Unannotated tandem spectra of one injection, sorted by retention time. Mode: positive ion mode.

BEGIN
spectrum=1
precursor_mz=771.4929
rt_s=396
117.0734  8.6
235.1335  8.8
252.1303  9.0
274.1477  9.8
301.1450  9.0
346.2177  9.2
347.1812  9.4
386.2220  7.9
390.8277  10.0
398.8361  9.0
428.1906  8.2
450.2123  9.2
565.1694  10.9
607.4702  8.2
717.0630  8.2
731.4123  11.3
768.3954  9.8
771.4841  100.0
END

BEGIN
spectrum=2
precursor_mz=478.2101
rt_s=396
149.0574  1.7
191.1023  1.2
202.1193  5.2
234.0913  1.8
258.1457  1.7
287.1636  4.0
288.1719  1.2
290.1057  1.5
316.1859  2.0
318.1138  5.3
319.1160  2.0
341.2360  1.2
345.2627  1.2
398.2271  2.0
460.1960  11.8
461.1970  3.6
462.1974  1.9
478.2050  100.0
END

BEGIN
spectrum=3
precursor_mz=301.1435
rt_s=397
117.0733  8.5
117.0906  7.6
131.0824  11.2
133.1036  7.3
141.0782  7.8
162.9776  8.7
165.1291  7.3
175.1113  12.2
195.1110  7.8
209.1353  7.5
211.1347  7.8
222.1308  8.8
235.1212  7.3
243.1292  7.5
245.0663  7.5
258.2787  18.3
285.2177  8.0
301.1415  100.0
END

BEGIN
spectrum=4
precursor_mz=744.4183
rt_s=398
191.1069  10.3
212.0873  11.4
219.1008  23.7
229.0451  10.1
230.1217  10.3
242.1527  13.6
244.1329  25.7
250.0897  14.7
272.1278  32.9
273.1316  18.4
301.1829  11.2
347.2664  10.3
354.2044  10.3
356.2099  10.3
427.2048  12.7
446.1890  12.7
448.2065  14.7
744.4105  100.0
END

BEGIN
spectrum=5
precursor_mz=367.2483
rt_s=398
148.0888  10.7
149.0914  13.0
165.0857  8.8
167.1147  9.5
195.1333  8.6
214.0396  9.7
223.0158  8.6
235.1296  100.0
236.1308  15.3
238.1511  9.7
241.1472  9.2
257.1495  37.4
319.2234  27.3
333.1301  9.9
335.2404  10.9
338.2279  9.2
357.2173  9.4
367.2449  28.8
END

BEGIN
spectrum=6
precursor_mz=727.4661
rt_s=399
170.0062  4.5
174.0901  8.9
191.0649  4.3
233.1174  4.8
235.0938  4.3
245.1178  6.1
257.1454  8.6
272.1297  10.1
341.2214  5.1
343.1838  5.0
344.1985  4.6
359.2124  4.6
375.2100  4.5
447.2013  7.6
695.4476  4.8
725.3980  4.7
725.4659  6.7
727.4592  100.0
END

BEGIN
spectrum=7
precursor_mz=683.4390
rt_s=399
123.0263  9.0
131.0063  9.6
169.0137  8.6
177.1142  8.1
201.0889  10.6
202.1203  8.6
235.1334  8.8
341.2137  9.6
343.1904  18.5
344.2576  8.3
367.2437  14.7
368.2381  8.6
371.1588  15.5
383.2144  8.8
390.2298  9.2
411.2007  8.8
681.4091  8.8
683.4302  100.0
END

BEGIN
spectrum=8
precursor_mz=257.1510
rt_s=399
149.1274  2.8
165.0909  2.5
171.9817  2.6
172.0051  2.5
177.1586  2.6
178.1760  3.6
183.1727  2.9
196.1724  2.3
207.1771  2.2
214.1940  2.9
215.0338  2.6
215.1871  2.1
239.0979  1.6
240.0998  2.0
240.1306  3.1
241.0731  3.5
251.1264  2.3
257.1493  100.0
END

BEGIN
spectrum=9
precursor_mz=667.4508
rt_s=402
183.0771  11.5
213.1177  12.7
239.0958  69.7
240.1071  13.4
257.1058  38.6
258.1082  14.8
275.1197  33.2
335.1891  40.4
336.1884  12.0
339.1842  12.3
353.2003  100.0
354.1988  15.9
359.2186  12.5
371.2127  17.5
389.2242  9.3
439.2384  13.2
535.3439  12.7
536.3221  9.9
END

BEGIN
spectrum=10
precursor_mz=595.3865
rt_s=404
148.0817  5.1
200.0968  4.2
214.1271  4.8
231.0981  4.3
257.1105  5.3
257.1471  4.3
279.2338  4.2
280.1284  4.2
299.1865  4.3
315.1721  4.6
324.1034  6.6
332.1793  4.4
335.1847  6.9
347.1628  4.2
360.2180  4.4
381.1925  6.3
463.3693  4.4
595.3807  100.0
END

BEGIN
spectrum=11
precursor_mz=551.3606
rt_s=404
131.0476  7.0
141.0868  8.4
202.0752  6.3
218.0814  6.2
231.0981  7.6
235.1337  13.3
243.1264  6.3
273.1272  8.4
279.2397  9.2
329.7280  6.8
339.1622  7.0
341.8690  6.5
353.1590  6.3
383.2280  7.0
437.2745  6.5
465.2456  6.6
517.9952  7.1
551.3554  100.0
END

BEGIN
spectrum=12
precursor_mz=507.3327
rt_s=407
125.0546  3.9
130.0808  5.0
165.1292  3.8
184.1113  5.9
185.0848  4.2
215.1008  5.0
261.1919  4.3
265.1018  4.1
269.1383  4.2
279.2252  5.7
358.9310  5.0
383.1186  4.5
457.4584  4.1
463.1719  3.8
470.3313  3.8
487.3598  4.0
505.3058  4.3
507.3285  100.0
END

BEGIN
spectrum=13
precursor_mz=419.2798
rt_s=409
178.1038  8.8
217.1170  12.1
219.0983  11.2
221.1106  9.8
233.1147  9.4
239.1149  7.2
251.1234  6.8
262.1549  10.4
287.1682  7.0
291.1206  12.8
292.1168  7.0
338.2382  12.2
371.1865  10.6
385.2387  9.9
398.2286  7.0
403.1786  8.7
417.2244  13.2
419.2768  100.0
END

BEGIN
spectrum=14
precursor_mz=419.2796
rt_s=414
159.1183  5.0
181.0589  7.1
194.0949  4.6
195.1222  4.6
196.1076  5.8
207.0980  5.2
213.1641  6.4
257.1037  5.2
269.1583  5.9
275.1223  5.5
319.2229  8.0
324.9243  6.0
335.1691  5.7
337.2296  7.2
338.2371  4.8
371.1947  5.0
385.2308  5.1
419.2761  100.0
END

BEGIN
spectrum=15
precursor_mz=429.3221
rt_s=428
137.0616  9.4
140.0650  8.2
149.1298  12.0
187.0801  8.2
203.0355  8.4
226.9497  15.7
249.1811  9.4
298.2234  8.2
300.2788  8.8
319.9923  8.4
329.2475  8.2
345.1595  8.6
349.1645  8.2
384.2378  9.2
387.9766  8.2
409.1734  9.2
427.3634  8.8
429.3197  100.0
END

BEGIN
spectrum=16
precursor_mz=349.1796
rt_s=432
135.0789  5.8
148.1568  6.0
155.1069  6.4
220.9343  6.1
221.1186  6.6
235.0908  6.6
235.1297  10.3
248.1485  6.1
249.1431  5.6
261.1632  5.8
270.3191  7.5
271.3146  6.0
297.1108  6.0
302.8885  8.0
337.1968  6.0
337.7489  5.6
347.2150  12.6
349.1782  100.0
END

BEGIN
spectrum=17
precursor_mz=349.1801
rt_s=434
166.9990  2.7
167.0762  3.4
181.1045  3.0
195.1807  3.4
209.1124  2.8
217.1755  3.4
220.1421  2.6
221.1207  3.0
235.1341  6.0
261.1556  5.2
264.1080  2.8
270.3170  3.2
283.1545  3.6
292.1333  2.8
308.1798  2.8
347.2168  10.8
347.2872  3.2
349.1758  100.0
END

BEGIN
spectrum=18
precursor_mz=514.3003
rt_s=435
219.1009  5.9
235.1366  4.5
268.1666  5.2
269.1876  4.9
270.2091  5.1
326.1057  5.7
336.2348  8.2
360.1463  4.8
380.0240  4.9
432.2177  100.0
433.2214  17.2
435.2339  4.8
465.2218  6.3
470.8064  4.9
499.3395  4.6
505.3354  4.6
512.1724  6.1
514.2936  41.8
END

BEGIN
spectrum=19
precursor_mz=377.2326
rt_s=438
128.1044  2.7
206.0699  2.8
221.1148  3.1
223.1308  3.9
243.9339  3.4
249.1462  2.8
253.1523  2.8
261.1053  3.0
267.1930  4.6
277.2510  2.8
279.1552  7.1
294.2394  2.9
329.2547  2.8
354.8816  4.0
356.2101  2.8
359.2103  3.6
361.2288  3.4
377.2287  100.0
END

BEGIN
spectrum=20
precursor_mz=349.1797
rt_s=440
110.0329  6.5
158.9653  6.8
173.0928  6.5
191.1421  11.1
204.1118  6.1
217.1257  6.2
218.1269  5.9
233.1267  7.1
247.1354  5.6
256.8773  6.2
259.1311  5.9
269.1192  6.8
273.1486  6.2
282.9141  7.4
290.1501  6.8
347.1795  9.5
347.2166  26.7
349.1778  100.0
END

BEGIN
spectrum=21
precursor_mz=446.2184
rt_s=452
140.1428  6.0
173.0902  6.8
191.1008  5.8
199.1519  5.8
226.9492  8.1
244.1329  7.1
334.1010  7.7
343.1546  6.6
343.1914  5.7
352.1125  7.2
363.1441  6.6
377.1623  8.0
409.1895  6.1
416.2614  6.0
418.3350  6.1
443.3348  16.6
444.3641  6.1
446.2154  100.0
END

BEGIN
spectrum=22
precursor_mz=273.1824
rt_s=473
95.0520  24.5
103.0796  31.3
104.0820  27.0
105.0671  24.5
111.1150  37.4
114.1332  27.6
135.0557  23.9
155.1416  27.6
160.1393  36.8
187.9035  31.3
212.2108  46.6
216.9380  25.8
229.0754  23.9
229.2230  44.8
230.2184  100.0
231.2254  28.8
247.2163  31.3
248.2260  39.9
END

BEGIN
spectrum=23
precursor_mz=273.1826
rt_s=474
189.0456  5.5
189.1613  10.1
192.9985  6.6
195.0973  5.1
212.2063  4.8
229.1839  6.2
229.2129  11.6
230.2202  25.8
231.2222  7.9
231.2464  6.1
232.1731  4.8
247.2307  6.0
248.2238  4.8
270.9344  4.8
273.1802  100.0
END

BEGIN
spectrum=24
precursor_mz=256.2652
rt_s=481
109.1079  8.0
121.1023  7.7
162.9727  7.4
167.0814  6.0
167.9185  5.7
170.0115  5.7
189.1633  5.5
197.9040  5.8
235.0848  6.4
256.2633  100.0
END

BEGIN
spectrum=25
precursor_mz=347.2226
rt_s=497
107.0124  3.7
161.0948  3.2
177.0916  1.5
178.0960  2.5
189.0881  2.5
191.1057  2.2
192.1134  9.6
193.1156  2.5
221.1158  6.0
224.1029  3.0
230.1280  1.7
233.1169  4.4
247.1302  31.5
248.1349  5.8
275.1258  1.6
345.1997  6.0
345.2398  8.4
347.2198  100.0
END

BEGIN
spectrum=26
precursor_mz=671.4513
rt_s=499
97.8984  8.2
139.1152  7.9
174.9545  6.8
177.0854  6.3
191.1147  7.9
192.1093  16.7
193.1231  7.0
226.9388  10.5
247.1306  25.3
291.1275  6.3
345.2393  12.6
347.2179  100.0
348.2230  38.0
350.2852  7.5
351.2469  6.5
461.2812  6.5
544.8109  6.6
669.3069  7.3
END

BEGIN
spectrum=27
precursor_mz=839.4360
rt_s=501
200.1082  6.3
202.1167  6.7
226.9494  12.7
272.1209  6.9
287.1667  7.8
302.1444  5.8
316.1908  8.4
318.1074  15.2
347.2150  7.3
398.2298  16.8
399.2372  9.9
414.2096  6.8
448.2050  6.9
464.1864  6.5
466.1917  6.9
518.1859  6.4
549.7651  5.8
839.4296  100.0
END

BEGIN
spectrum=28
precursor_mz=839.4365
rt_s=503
202.1181  4.8
219.0938  6.1
226.9468  5.5
233.1208  4.5
244.1241  4.7
272.1237  4.3
290.1177  7.6
316.1859  8.8
318.1119  6.9
319.1208  7.7
346.1488  4.9
398.2301  26.1
399.2312  15.1
463.1866  5.5
464.1885  9.1
566.8765  6.0
634.8685  4.3
839.4302  100.0
END

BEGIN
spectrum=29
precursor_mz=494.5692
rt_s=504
135.0070  3.1
188.1025  3.4
226.9481  5.6
242.2806  3.5
288.9209  9.7
294.9428  4.5
306.8637  3.3
350.2249  4.6
356.9126  5.0
362.9162  5.8
384.1906  3.2
385.1977  4.1
391.8985  4.2
462.2513  3.6
491.8782  3.5
492.4092  3.9
492.5450  3.7
494.5651  100.0
END

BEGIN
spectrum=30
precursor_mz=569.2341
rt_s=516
197.1318  3.7
226.9517  28.2
227.9499  3.9
294.9327  10.5
295.9384  3.5
301.1898  4.6
335.9622  3.3
362.9249  11.7
363.7015  4.6
440.7353  4.8
442.9191  3.4
489.3961  3.8
500.1362  3.5
566.2993  4.6
567.2090  4.0
567.3763  3.6
567.6073  3.7
569.2281  100.0
END

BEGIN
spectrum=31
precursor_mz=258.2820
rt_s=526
109.1017  6.0
149.0424  6.6
167.1458  11.2
179.1066  6.2
183.1351  6.6
188.9882  6.0
208.1409  7.8
256.1570  5.4
256.2604  5.1
258.2796  100.0
END

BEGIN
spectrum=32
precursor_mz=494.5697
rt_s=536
140.9593  1.0
218.1123  1.2
226.9533  2.4
242.2918  1.2
243.2941  1.3
270.3104  1.9
271.3146  1.1
279.8853  1.2
288.9206  5.0
358.2228  1.1
358.3471  1.1
372.9572  1.3
413.2742  1.3
419.2352  1.2
424.8916  1.5
449.4276  1.1
483.8997  1.1
494.5662  100.0
END

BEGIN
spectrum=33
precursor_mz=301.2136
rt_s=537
119.0869  5.0
138.1401  5.6
173.1503  5.0
212.9926  6.3
240.2423  3.4
257.2464  11.4
258.2516  25.2
259.2604  5.7
259.2880  5.3
261.1770  4.0
276.2707  6.4
296.2021  6.7
297.1174  7.0
299.1622  6.2
301.2103  100.0
END

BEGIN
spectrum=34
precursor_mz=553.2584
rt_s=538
255.9401  9.8
257.2417  11.9
276.2261  9.3
286.3113  10.5
294.2221  11.0
295.1961  9.6
301.2109  100.0
302.2131  9.8
303.2382  10.7
313.2042  9.8
331.2202  11.9
342.1853  10.2
371.1075  11.9
413.3465  19.8
413.8566  10.0
422.3435  18.7
422.8559  12.6
553.2557  54.6
END

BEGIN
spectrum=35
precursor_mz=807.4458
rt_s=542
148.0721  11.6
203.1008  8.1
220.1010  10.8
295.1848  9.2
328.1399  8.3
366.2383  11.8
368.1903  10.3
384.2014  8.0
398.2260  18.3
435.2211  8.6
447.3625  9.2
464.1906  15.1
507.2840  8.3
551.4389  11.0
552.4338  12.1
790.4338  11.0
803.5248  9.4
807.4371  100.0
END

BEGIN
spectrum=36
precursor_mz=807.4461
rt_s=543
148.0698  7.0
174.1236  8.8
188.1084  6.3
248.1394  8.2
272.1187  6.5
287.1589  11.9
288.9275  6.8
296.1959  6.3
302.1667  6.3
314.1522  9.7
366.2364  17.3
368.2089  7.3
370.2450  6.8
398.2259  20.8
399.2314  9.0
428.1996  7.6
465.1913  10.3
807.4423  100.0
END

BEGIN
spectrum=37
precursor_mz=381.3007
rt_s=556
99.0557  3.6
107.9675  2.9
109.1017  5.5
127.1062  4.7
226.9566  3.2
272.0658  3.9
313.2063  4.4
315.1792  2.9
322.8434  2.8
331.2060  5.1
332.2300  2.9
339.1916  3.1
339.2575  3.2
364.3816  2.9
378.8003  4.0
379.2524  3.3
379.2951  3.2
381.2964  100.0
END

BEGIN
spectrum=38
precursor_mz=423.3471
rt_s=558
187.1377  6.2
215.1215  7.2
220.9285  9.4
295.1963  5.5
313.2047  5.0
332.2194  5.8
339.1808  5.2
341.2660  6.5
361.7802  8.1
392.0962  8.9
421.2116  4.7
423.3441  100.0
END

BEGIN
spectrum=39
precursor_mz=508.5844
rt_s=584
119.0869  8.8
166.0897  6.9
226.9595  6.8
256.3037  7.6
257.2697  5.7
279.8052  6.0
282.2843  6.0
285.3255  5.5
294.9430  6.9
306.8914  5.5
314.9989  6.8
441.4341  6.9
442.3247  6.2
471.1035  4.8
485.8584  6.0
488.7142  5.4
506.5739  7.2
508.5800  100.0
END

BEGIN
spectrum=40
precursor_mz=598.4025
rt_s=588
120.9862  8.4
222.2555  8.4
226.9530  8.6
230.9255  8.0
261.1275  8.4
311.2900  9.4
319.1879  7.8
321.8711  7.8
362.9221  6.6
395.8882  7.4
411.0594  8.4
422.8859  9.0
459.8837  8.6
546.2278  7.6
595.9139  6.8
596.6121  9.0
598.4018  100.0
END

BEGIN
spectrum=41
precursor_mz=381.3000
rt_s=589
158.9651  8.3
165.1599  10.1
190.8999  7.4
197.1346  8.7
219.8999  8.3
264.8523  7.6
264.8782  10.7
271.2029  7.6
272.9724  11.6
313.1716  9.3
314.8469  9.1
315.2355  9.5
326.1811  15.1
327.2495  9.3
363.3297  8.1
366.3215  8.7
379.2560  8.9
381.2988  100.0
END

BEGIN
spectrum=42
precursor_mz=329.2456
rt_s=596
111.1128  7.9
185.0768  10.3
263.1305  9.6
285.2774  7.9
286.2771  5.3
286.3115  8.8
314.3105  9.4
327.2570  8.1
327.3845  7.7
329.2417  100.0
END

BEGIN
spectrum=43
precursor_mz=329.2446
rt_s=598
76.0830  7.0
95.0850  7.0
177.0879  10.4
199.1462  6.7
227.0915  9.4
267.1962  7.2
268.2741  8.1
284.9256  7.4
285.2711  9.7
286.2797  18.0
288.1537  5.4
288.2849  7.0
303.2916  7.9
308.9070  8.5
327.1777  10.1
327.2569  6.7
329.2428  100.0
END

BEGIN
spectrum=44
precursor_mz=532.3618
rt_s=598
158.9617  10.7
226.9493  8.6
229.1928  10.3
329.2479  6.6
330.2457  6.6
358.2716  7.2
362.9165  7.0
395.2274  8.7
465.2184  27.2
496.3159  7.0
529.3612  12.9
529.4071  9.3
529.8696  9.5
530.3299  8.0
530.3861  10.7
530.5267  21.3
532.3549  100.0
END

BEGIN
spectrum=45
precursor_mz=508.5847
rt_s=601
169.0244  3.4
184.8983  4.1
188.0974  4.1
230.0527  5.7
256.2996  4.6
257.2732  4.3
284.3146  4.2
293.1618  3.4
307.8937  3.4
410.4792  5.7
433.9682  3.7
451.7896  3.6
460.1834  3.8
464.5186  5.3
492.5459  4.0
506.1014  3.9
506.5692  3.7
508.5815  100.0
END

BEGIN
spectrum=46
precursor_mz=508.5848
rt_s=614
116.1063  5.1
153.1179  3.8
179.0079  4.0
193.0067  3.7
243.9338  4.5
256.2635  11.6
266.2990  4.7
270.3176  4.4
302.1544  3.9
304.2719  3.7
437.2368  3.8
465.2561  4.0
468.1714  4.3
475.2910  6.0
481.1013  4.3
506.3270  4.4
506.5618  5.6
508.5796  100.0
END

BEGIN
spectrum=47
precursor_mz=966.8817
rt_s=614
200.9507  4.2
226.9496  4.8
352.8111  4.2
362.9164  6.1
380.7149  4.1
415.3440  3.7
466.5348  4.3
474.2589  4.4
494.5665  100.0
495.2978  32.0
495.5685  38.2
496.2991  15.7
496.5695  9.3
497.3024  5.5
770.8747  3.7
782.6790  3.6
831.2919  4.5
966.8773  7.7
END

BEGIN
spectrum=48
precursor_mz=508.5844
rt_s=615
113.1340  3.2
207.0913  2.7
208.8852  3.0
225.8875  2.6
226.9572  3.2
238.9149  2.7
256.3099  2.9
257.2646  3.2
279.6989  3.6
359.8143  2.9
374.8892  3.4
411.4635  2.6
442.8694  3.6
451.7639  2.9
463.4894  2.8
506.2892  3.2
506.5690  2.9
508.5789  100.0
END

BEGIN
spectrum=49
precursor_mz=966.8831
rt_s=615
216.9199  8.5
260.2346  7.0
334.2103  7.4
432.9031  7.4
492.5500  16.6
493.5661  8.0
494.5656  100.0
495.3004  13.3
495.5678  63.4
496.2989  8.9
496.5720  9.3
641.1450  8.0
663.8033  7.0
692.3618  7.5
762.8010  7.4
832.7623  7.2
870.6724  7.4
872.6821  8.5
END

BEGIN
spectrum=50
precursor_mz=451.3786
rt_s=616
46.9521  3.0
102.0956  3.1
103.0148  3.1
132.9868  3.2
177.8411  3.3
226.9538  3.0
228.2209  3.1
301.1627  2.9
323.2372  3.2
357.3083  3.7
381.2955  11.1
382.2899  3.6
403.2970  4.0
408.1679  2.9
413.2669  2.6
415.3162  3.1
449.1941  3.0
451.3760  100.0
END

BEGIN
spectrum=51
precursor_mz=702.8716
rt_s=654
158.9627  24.8
159.9678  8.4
194.0807  8.4
225.1756  10.4
226.9509  100.0
227.9647  16.0
230.9313  10.4
231.0886  10.4
294.9404  12.3
362.9264  28.5
366.1992  8.4
417.3658  8.0
425.2503  10.4
430.9133  82.6
431.9188  8.2
463.8612  8.8
498.8979  19.7
566.8848  17.0
END

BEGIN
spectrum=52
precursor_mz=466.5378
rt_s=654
148.1153  6.0
158.9626  5.0
226.9552  15.0
228.2292  5.6
329.2468  8.9
330.8704  7.6
331.1818  6.6
350.7910  6.0
362.9254  4.5
379.7906  6.6
449.0595  6.5
463.2933  6.5
463.7777  10.5
464.3543  5.8
464.4057  6.3
464.5125  7.6
466.5326  100.0
END

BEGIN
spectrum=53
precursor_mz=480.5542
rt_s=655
158.9641  2.6
242.2796  1.6
256.3014  1.5
268.3035  1.9
270.3221  1.9
276.9395  2.4
295.9591  2.3
379.2369  1.9
381.2859  1.6
396.9980  2.2
432.6958  2.3
441.2949  9.5
442.3054  3.2
444.7392  1.9
477.2631  2.0
478.2822  2.6
478.4752  2.1
480.5499  100.0
END

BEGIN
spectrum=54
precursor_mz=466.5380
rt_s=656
128.9596  6.8
158.9627  10.9
173.0404  7.5
226.9530  13.7
242.2795  5.0
254.2808  6.0
276.9859  8.8
296.3256  6.6
353.7914  6.1
354.2595  6.0
362.9225  9.4
418.7502  6.1
425.4317  7.3
430.9132  6.5
464.1793  7.8
464.5242  6.5
466.5348  100.0
END

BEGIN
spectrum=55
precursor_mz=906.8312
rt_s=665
158.9576  21.7
226.9524  100.0
362.9279  22.2
430.9126  38.0
494.5634  30.2
498.8993  34.7
513.2233  17.0
537.2252  31.8
538.2234  18.9
555.2370  27.6
566.8915  38.2
581.2130  26.9
631.2562  58.7
634.8806  42.7
702.8599  32.1
770.8525  46.0
903.5682  28.8
904.5515  41.0
END

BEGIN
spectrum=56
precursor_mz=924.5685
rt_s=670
135.0001  8.5
158.9664  16.7
186.0282  10.2
216.9173  8.9
226.9481  43.5
242.9236  9.6
362.9213  12.0
398.2279  14.6
430.9171  16.5
438.5026  9.4
461.3061  8.9
508.5849  16.5
651.4000  8.5
789.9984  13.0
810.2059  9.6
922.0053  100.0
923.0159  25.4
924.5557  12.6
END

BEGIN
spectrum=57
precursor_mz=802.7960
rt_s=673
124.8588  11.1
158.9616  26.0
219.1716  8.8
226.9508  100.0
263.1289  8.2
310.1781  8.2
362.9280  11.5
401.3005  10.0
414.7684  8.2
430.9102  18.6
431.9137  13.5
441.2874  8.6
484.8062  10.0
498.9100  14.1
566.8916  12.5
770.8553  17.8
798.5896  8.8
801.0269  8.0
END

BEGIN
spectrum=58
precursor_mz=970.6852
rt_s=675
158.9665  16.0
226.9507  100.0
269.8543  11.2
294.9395  23.3
362.9265  19.9
430.9113  28.7
438.4994  25.5
439.5005  14.5
467.5457  9.7
547.2845  11.4
566.8877  13.2
579.2917  16.4
692.3814  18.6
693.4009  16.4
702.8699  21.4
838.8282  13.6
871.7527  10.4
970.6776  22.0
END

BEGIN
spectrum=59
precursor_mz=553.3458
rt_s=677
137.1313  3.3
226.9567  5.1
254.2838  5.9
352.8970  4.4
420.8826  3.3
441.2110  10.3
497.2160  4.1
497.2770  100.0
497.3758  3.6
498.2805  27.6
498.3572  6.3
499.2845  15.1
509.5450  5.0
515.2789  3.3
550.6286  7.1
551.5839  3.9
551.6274  4.3
553.3514  3.4
END

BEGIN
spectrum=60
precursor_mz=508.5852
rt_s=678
140.9709  1.5
158.9651  1.6
226.9517  2.8
252.2756  1.4
257.2695  1.6
284.2955  1.4
297.3404  1.8
324.1604  2.1
378.3688  1.4
437.3448  1.6
441.3015  2.0
442.2952  1.6
475.3124  2.1
500.1139  1.5
505.2769  1.4
505.4111  1.6
506.5632  1.8
508.5809  100.0
END

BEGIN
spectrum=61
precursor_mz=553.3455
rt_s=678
165.1624  2.3
226.9496  5.9
274.2201  2.9
310.2795  2.6
385.1524  3.3
440.9985  2.2
441.2161  6.5
442.2283  3.4
443.2179  2.7
497.2783  100.0
498.2805  37.2
499.2947  11.1
506.5572  2.9
550.3335  2.8
550.6252  3.1
550.7211  2.3
551.4244  2.6
551.6284  2.2
END

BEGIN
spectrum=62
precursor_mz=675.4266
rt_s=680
89.0566  9.0
146.1143  7.9
226.9512  15.2
234.9992  8.6
242.9261  8.1
244.8454  9.5
362.9240  15.1
472.9002  7.3
473.2840  10.1
473.9164  8.1
494.5727  10.3
507.1489  8.6
537.8086  8.3
542.8190  7.7
584.5657  9.2
606.7296  8.8
663.4540  8.8
675.4254  100.0
END

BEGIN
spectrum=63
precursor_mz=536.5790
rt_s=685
226.9504  9.4
265.9586  3.3
284.2949  5.2
284.8186  3.6
285.2980  5.0
318.7998  3.6
362.9240  4.8
430.9108  3.6
453.7794  5.0
484.8377  3.4
489.8058  3.3
504.1916  3.3
533.3187  6.1
533.8309  5.8
534.3416  3.9
534.5511  7.8
534.8433  4.2
536.5762  100.0
END

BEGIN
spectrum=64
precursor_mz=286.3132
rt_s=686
233.8965  7.3
261.9071  9.0
265.1348  6.9
284.2899  8.3
284.3340  20.6
286.3091  100.0
END

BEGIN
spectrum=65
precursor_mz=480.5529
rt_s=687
144.0053  3.0
158.9665  3.0
175.9592  2.8
195.1868  2.6
227.9538  3.9
240.1692  3.0
240.2803  3.3
249.1818  2.7
257.3195  3.7
267.3304  2.8
356.4065  3.2
381.2997  3.1
414.2914  3.2
441.2982  5.4
445.3077  3.9
446.3748  2.8
477.5391  3.5
480.5501  100.0
END

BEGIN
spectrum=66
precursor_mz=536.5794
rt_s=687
241.0955  4.5
264.9213  4.5
284.2986  4.2
290.8598  4.9
301.1805  4.9
305.1380  4.2
323.1877  5.1
326.3404  10.5
327.3407  4.1
398.9885  5.6
434.8958  5.3
441.2887  4.1
466.5550  6.2
482.5184  4.3
533.3334  8.2
534.3220  4.5
534.5687  5.5
536.5757  100.0
END

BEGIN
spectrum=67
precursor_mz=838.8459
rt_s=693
158.9650  18.0
200.9535  8.0
226.9514  100.0
227.9531  10.5
294.9382  12.3
331.0266  9.0
362.9228  26.6
430.9086  45.8
566.8872  37.9
567.8942  14.2
573.1167  8.4
634.8772  16.3
702.0385  9.6
702.8618  24.1
706.6552  9.4
770.8555  9.2
835.5842  8.6
838.8339  12.8
END

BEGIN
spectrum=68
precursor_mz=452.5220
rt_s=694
200.8629  5.9
226.9511  4.0
228.2654  9.8
252.8669  6.7
259.0218  6.1
261.0167  4.6
285.1503  5.4
381.2920  4.5
382.2967  9.3
388.9370  5.0
449.3627  3.9
452.5156  100.0
END

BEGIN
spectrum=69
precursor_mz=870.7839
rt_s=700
155.1071  9.7
158.9665  21.0
226.9512  100.0
248.2116  10.5
294.9420  14.8
362.9227  33.0
420.8143  10.3
423.1325  8.9
430.9126  27.0
464.5360  9.1
488.8251  9.5
498.9012  14.8
566.8931  14.2
595.5172  10.7
634.8723  9.5
671.4666  10.5
702.8893  13.6
867.5633  10.3
END

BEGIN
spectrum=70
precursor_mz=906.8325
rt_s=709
226.9517  100.0
294.9416  14.8
362.9252  29.2
430.9188  26.0
498.9051  18.1
537.2306  21.8
565.2452  12.5
566.8927  11.3
572.2419  11.4
631.2537  20.9
632.2574  14.4
634.8773  24.8
702.8573  35.0
702.9191  12.1
770.8492  22.9
771.0677  11.3
903.5554  13.6
904.5637  12.5
END

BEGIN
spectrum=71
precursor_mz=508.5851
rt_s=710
149.0666  1.9
226.9485  4.5
242.2829  2.5
249.1055  2.0
256.2635  6.5
256.3001  4.0
257.2952  1.9
270.2827  2.3
274.2532  2.4
276.1616  2.3
313.1893  2.4
353.3608  2.4
365.6858  2.0
366.8971  2.3
467.3621  2.8
506.4921  2.3
506.5590  2.8
508.5802  100.0
END

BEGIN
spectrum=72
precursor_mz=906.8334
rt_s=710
158.9668  14.0
226.9519  100.0
362.9250  17.1
430.9157  13.4
498.8961  24.8
537.2331  14.9
538.2537  16.5
539.2635  12.5
565.2409  12.5
566.8831  17.8
581.2067  12.1
613.2390  15.8
631.2450  19.7
634.8726  22.1
661.2924  12.5
702.8695  15.1
770.8508  38.2
904.5622  13.8
END

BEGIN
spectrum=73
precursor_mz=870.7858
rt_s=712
212.2699  9.6
216.9320  15.4
226.9519  100.0
243.9371  10.1
295.9464  12.3
362.9272  14.5
430.9138  42.1
464.2176  10.5
498.8966  12.7
566.8874  21.5
624.8998  10.5
634.8718  13.6
671.9602  10.1
702.8937  16.2
734.7261  10.7
770.8513  10.5
863.0709  10.3
868.5785  16.2
END

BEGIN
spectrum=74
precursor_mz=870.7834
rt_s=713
99.0814  10.6
158.9644  27.3
216.9174  8.7
226.9518  100.0
227.9547  13.8
294.9271  13.1
362.9176  25.4
422.8901  10.0
430.9142  49.4
566.8853  12.9
567.8826  13.1
634.8690  16.9
702.8589  16.1
715.7899  9.7
743.2806  10.2
770.8772  10.4
826.9307  9.5
867.5619  10.2
END

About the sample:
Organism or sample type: Cyanobacteria
MS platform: maXis
Preparation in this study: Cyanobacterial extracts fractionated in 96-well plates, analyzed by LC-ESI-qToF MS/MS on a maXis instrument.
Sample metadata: method: LC-ESI-qToF MS/MS, maXis
Dataset: Cyanobacteria
Accession: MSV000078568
